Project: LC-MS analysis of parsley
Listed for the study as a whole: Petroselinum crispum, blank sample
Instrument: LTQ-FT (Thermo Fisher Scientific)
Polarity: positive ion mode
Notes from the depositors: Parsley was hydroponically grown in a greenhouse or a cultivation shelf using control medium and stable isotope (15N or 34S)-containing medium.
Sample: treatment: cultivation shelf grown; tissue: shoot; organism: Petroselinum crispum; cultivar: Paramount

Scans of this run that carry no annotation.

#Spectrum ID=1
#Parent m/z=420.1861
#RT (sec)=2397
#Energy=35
# Peak m/z	int
403.0351	55
402.2989	255
401.3258	94
384.6543	93
376.0503	999
295.1387	445
288.2244	65
276.9473	57
270.7410	78
258.9169	538
258.1128	167
256.9388	78
240.9251	169
222.9628	55
205.0380	95
150.1258	76
144.9516	58
132.9374	68

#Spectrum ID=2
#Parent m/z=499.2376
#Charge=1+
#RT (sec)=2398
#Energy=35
# Peak m/z	int
481.2051	839
480.3481	239
455.4305	170
412.3381	300
411.4491	122
338.9081	980
337.1229	237
335.2205	272
322.8866	392
320.8229	999
319.0392	227
307.2401	236
306.2259	275
301.3165	133
182.0688	589
162.8151	142
161.1037	604
142.9820	419

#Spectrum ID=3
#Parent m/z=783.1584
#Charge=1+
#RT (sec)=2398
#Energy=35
# Peak m/z	int
765.2236	84
577.1835	44
559.0829	48
535.1811	999
517.1584	84
329.1799	69
287.0437	321

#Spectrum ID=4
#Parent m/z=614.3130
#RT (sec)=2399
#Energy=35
# Peak m/z	int
605.8111	525
597.4896	174
596.4617	533
595.4268	999
582.9791	474
577.1532	249
550.9897	228
493.2142	262
485.2043	163
482.2923	386
481.3515	503
452.4125	456
451.3016	237
437.2474	213
434.3725	285
430.9796	163
416.2706	235
413.3795	209

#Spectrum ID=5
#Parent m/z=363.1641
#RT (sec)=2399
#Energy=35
# Peak m/z	int
345.0860	999
317.0870	41
201.0031	104
182.9612	145

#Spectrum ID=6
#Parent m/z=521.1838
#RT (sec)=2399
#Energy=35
# Peak m/z	int
503.2232	140
502.2855	112
345.3152	999
344.3677	142
251.0918	65
163.0143	108

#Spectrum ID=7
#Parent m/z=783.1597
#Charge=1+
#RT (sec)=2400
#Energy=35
# Peak m/z	int
765.1284	59
577.2596	53
535.1779	999
517.2377	94
329.2136	52
287.0942	327

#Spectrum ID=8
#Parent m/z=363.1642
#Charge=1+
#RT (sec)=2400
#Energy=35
# Peak m/z	int
345.1019	999
327.1889	60
200.8777	113
183.0647	225

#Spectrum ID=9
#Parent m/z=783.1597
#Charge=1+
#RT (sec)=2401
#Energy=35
# Peak m/z	int
766.2805	117
765.3249	61
578.2297	54
577.1891	41
560.2150	55
559.1712	49
536.1832	999
535.1674	764
518.2300	82
517.2394	61
330.1630	49
329.1667	71
288.1118	197
287.1275	351

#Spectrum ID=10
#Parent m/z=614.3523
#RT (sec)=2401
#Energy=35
# Peak m/z	int
604.9130	132
600.7041	146
597.5495	138
596.2953	999
585.6577	94
582.3384	130
578.0482	98
570.4141	109
563.9370	179
493.0740	139
482.2836	381
481.3309	103
460.3897	172
452.4785	158
451.6947	172
432.3260	96
416.7057	105
366.0709	88

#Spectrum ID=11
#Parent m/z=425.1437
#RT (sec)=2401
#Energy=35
# Peak m/z	int
407.2938	73
406.3003	53
263.1255	207
186.9978	999

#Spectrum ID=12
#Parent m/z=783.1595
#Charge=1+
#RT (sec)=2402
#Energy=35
# Peak m/z	int
765.1581	65
577.0970	58
559.1768	45
536.2127	158
535.1465	999
517.1540	88
329.0873	65
287.0709	229

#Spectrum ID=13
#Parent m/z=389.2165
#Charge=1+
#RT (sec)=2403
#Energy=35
# Peak m/z	int
372.0441	999
354.8769	177
354.0307	125
344.9985	107
344.2599	154
337.0343	337
336.3842	75
328.3928	128
319.0529	134
284.0547	254
230.8664	74
229.0205	73
228.0691	106
214.9732	131
210.0603	262
209.1307	115
192.0552	91
184.1696	84

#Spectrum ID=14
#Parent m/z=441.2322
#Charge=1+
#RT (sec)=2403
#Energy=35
# Peak m/z	int
432.1045	110
424.4049	124
423.1311	999
422.2159	436
400.1108	112
397.2670	109
379.1384	132
359.7699	109
355.0995	110
337.0642	132
336.2045	195
308.9704	727
308.2059	186
279.0844	274
276.0210	326
193.0387	114
146.9424	359
129.0836	170

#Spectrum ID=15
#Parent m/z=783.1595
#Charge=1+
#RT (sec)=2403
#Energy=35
# Peak m/z	int
767.2777	158
766.6725	50
749.2940	46
579.0018	46
537.1998	999
536.1340	516
535.1524	301
519.1493	91
518.1908	61
517.3146	41
331.2177	48
330.1865	100
329.0925	78
289.1806	150
288.0688	172
287.1021	334

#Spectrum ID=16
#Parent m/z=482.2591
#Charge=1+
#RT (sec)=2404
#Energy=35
# Peak m/z	int
472.6839	95
465.0983	268
464.2659	999
463.2878	208
446.3315	222
438.3081	90
430.1506	123
421.1263	92
418.1575	107
373.2437	114
333.1741	85
331.7171	109
320.0630	239
298.2060	87
285.0900	88
267.0292	82
171.0840	928
153.0249	172

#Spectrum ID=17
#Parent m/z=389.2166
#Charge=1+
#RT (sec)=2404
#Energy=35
# Peak m/z	int
373.0351	95
372.0810	999
363.0304	91
354.2012	125
345.1553	86
344.1745	132
337.0987	362
329.9473	74
328.1651	143
327.1246	76
319.1496	96
286.1682	92
284.1257	156
269.2419	70
232.9812	63
227.7422	164
210.0658	277
209.0830	160

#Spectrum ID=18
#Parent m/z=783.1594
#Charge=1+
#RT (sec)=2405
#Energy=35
# Peak m/z	int
767.2165	163
766.2678	85
749.3154	45
579.1443	88
578.1831	69
561.2795	52
559.8463	46
537.2209	953
536.1525	999
535.1342	643
519.2275	137
518.2521	97
517.2040	54
330.2674	79
329.1384	52
289.1629	121
288.1076	317
287.0726	387

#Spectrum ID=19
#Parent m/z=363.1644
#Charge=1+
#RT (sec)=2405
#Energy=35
# Peak m/z	int
346.1775	369
345.1328	999
327.0787	73
200.8550	174
183.9243	68
182.9453	331

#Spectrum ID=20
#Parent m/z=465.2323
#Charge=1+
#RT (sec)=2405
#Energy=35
# Peak m/z	int
455.8230	119
448.2303	179
447.3633	999
446.3405	324
430.2317	57
429.2271	187
421.4710	59
419.2511	117
411.2344	51
402.4188	65
399.3207	50
384.3302	80
332.9678	173
316.8629	69
315.2380	83
303.2614	233
285.0726	65
272.0269	70

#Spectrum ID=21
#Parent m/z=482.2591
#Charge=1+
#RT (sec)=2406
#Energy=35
# Peak m/z	int
466.0084	100
465.2591	181
464.3394	999
463.3938	120
447.0601	51
446.1682	108
430.0368	219
421.2963	75
401.2879	52
335.0179	52
331.9452	139
319.9892	78
315.2168	92
284.8178	83
283.0439	54
257.2759	83
171.0907	637
153.0683	128

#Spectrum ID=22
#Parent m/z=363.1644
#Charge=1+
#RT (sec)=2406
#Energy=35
# Peak m/z	int
346.1660	412
345.1530	999
201.9086	46
200.8796	221
184.0050	60
182.9334	307

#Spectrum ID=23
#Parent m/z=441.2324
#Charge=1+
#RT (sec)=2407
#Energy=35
# Peak m/z	int
431.8811	198
424.3470	207
423.2066	999
422.4044	486
405.3202	112
400.0471	116
397.1743	261
395.0447	115
355.0525	112
339.0605	128
309.0865	833
308.3323	210
295.1140	201
279.2081	213
278.3222	167
275.9320	154
146.8878	559
129.0739	229

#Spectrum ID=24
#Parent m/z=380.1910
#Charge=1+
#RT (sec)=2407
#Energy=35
# Peak m/z	int
364.1559	44
363.1180	999
362.3259	599
358.3299	74
353.3556	70
352.1506	71
345.0688	82
344.1370	83
334.3427	77
319.2677	44
318.1763	51
317.2598	43
316.3123	67
306.1793	57
299.3252	42
259.2818	41
209.1384	67
136.0861	44

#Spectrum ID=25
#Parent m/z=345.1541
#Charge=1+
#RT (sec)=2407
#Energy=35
# Peak m/z	int
327.1705	999
309.2698	46
205.1121	50
182.9563	242
165.0748	260
137.1333	99
109.0705	40

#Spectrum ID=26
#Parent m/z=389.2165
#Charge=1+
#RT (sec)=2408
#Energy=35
# Peak m/z	int
226.9752	284
226.1713	40
209.0361	999
191.1898	210
173.2021	54
163.1814	53
149.1122	82

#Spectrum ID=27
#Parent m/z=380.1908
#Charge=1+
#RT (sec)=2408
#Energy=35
# Peak m/z	int
371.1122	65
364.9449	63
362.7495	999
361.0891	143
353.2797	191
350.0338	72
344.2602	105
336.0829	103
334.2662	138
322.1614	58
321.3307	97
314.1736	123
312.2939	106
304.8806	175
277.1644	62
241.2597	53
183.1013	59
132.9796	60

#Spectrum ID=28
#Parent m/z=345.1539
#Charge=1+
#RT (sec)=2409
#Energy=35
# Peak m/z	int
327.1751	999
309.1507	46
205.1274	49
182.9806	269
164.9880	268
155.0901	42
136.9797	105

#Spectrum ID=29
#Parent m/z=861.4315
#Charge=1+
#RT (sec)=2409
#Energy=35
# Peak m/z	int
843.4227	999
825.5040	152
817.4662	394
800.4120	381
795.5595	273
775.0524	142
765.4239	295
755.1508	342
730.6624	226
728.0152	184
718.6829	379
672.3983	153
645.3062	388
639.3662	144
569.3169	171
499.3280	253
431.5203	195
321.0060	169

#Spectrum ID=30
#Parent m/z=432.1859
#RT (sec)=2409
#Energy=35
# Peak m/z	int
414.2140	240
413.3197	167
397.1601	61
396.3797	123
395.1342	47
387.3145	49
378.9154	999
378.1881	160
367.3661	411
361.1613	798
343.1111	101
284.0557	154
248.9975	452
230.9970	53
173.1016	74
165.8030	49
149.0322	425
131.0847	66
